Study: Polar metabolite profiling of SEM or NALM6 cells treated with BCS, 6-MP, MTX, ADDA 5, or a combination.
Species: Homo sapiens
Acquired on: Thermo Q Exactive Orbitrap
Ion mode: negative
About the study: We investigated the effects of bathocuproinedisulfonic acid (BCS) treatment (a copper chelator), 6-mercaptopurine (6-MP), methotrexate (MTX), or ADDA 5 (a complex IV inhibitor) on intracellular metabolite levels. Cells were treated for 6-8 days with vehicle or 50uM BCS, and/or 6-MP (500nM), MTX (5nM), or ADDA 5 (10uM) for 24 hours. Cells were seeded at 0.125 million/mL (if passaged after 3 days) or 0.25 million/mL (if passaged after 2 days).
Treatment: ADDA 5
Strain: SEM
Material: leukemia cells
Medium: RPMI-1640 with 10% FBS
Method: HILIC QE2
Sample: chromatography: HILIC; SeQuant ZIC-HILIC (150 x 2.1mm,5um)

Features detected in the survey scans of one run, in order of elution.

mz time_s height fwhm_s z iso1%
300.019 453 3.6e5 7 - -
139.053 453 3.5e5 16 - -
487.095 453 3.4e5 6 1 10
110.992 453 3.3e5 16 - -
183.042 453 3.3e5 21 - -
122.026 453 3.2e5 13 - -
123.010 453 3.2e5 13 - -
405.048 453 2.8e5 4 - -
124.042 453 2.6e5 13 - -
453.089 453 2.4e5 7 - -
401.057 453 2.4e5 14 - -
387.821 453 2.3e5 4 - -
137.026 453 2.2e5 10 - -
115.041 453 2.1e5 9 - -
168.985 453 2.1e5 15 - -
339.003 453 2.0e5 6 - -
122.992 453 1.9e5 16 - -
138.987 455 1.4e6 12 - -
407.064 455 1.3e6 7 - -
201.041 455 1.1e6 15 - -
152.990 455 9.7e5 21 - -
167.006 455 8.8e5 21 - -
276.988 455 8.4e5 6 - -
374.078 455 7.6e5 7 - -
113.026 455 7.5e5 16 - -
189.022 455 7.3e5 6 - -
125.026 455 7.3e5 10 - -
253.002 455 7.1e5 3 - -
215.020 455 6.3e5 10 - -
123.016 455 5.9e5 15 - -
121.042 455 4.4e5 15 - -
563.108 455 4.4e5 9 1 27
131.017 455 4.0e5 6 - -
186.088 455 3.9e5 12 - -
212.057 455 3.2e5 15 - -
189.092 455 3.2e5 10 - -
287.058 455 3.2e5 4 - -
182.047 455 3.1e5 6 - -
169.063 455 3.1e5 18 - -
322.059 455 3.1e5 3 - -
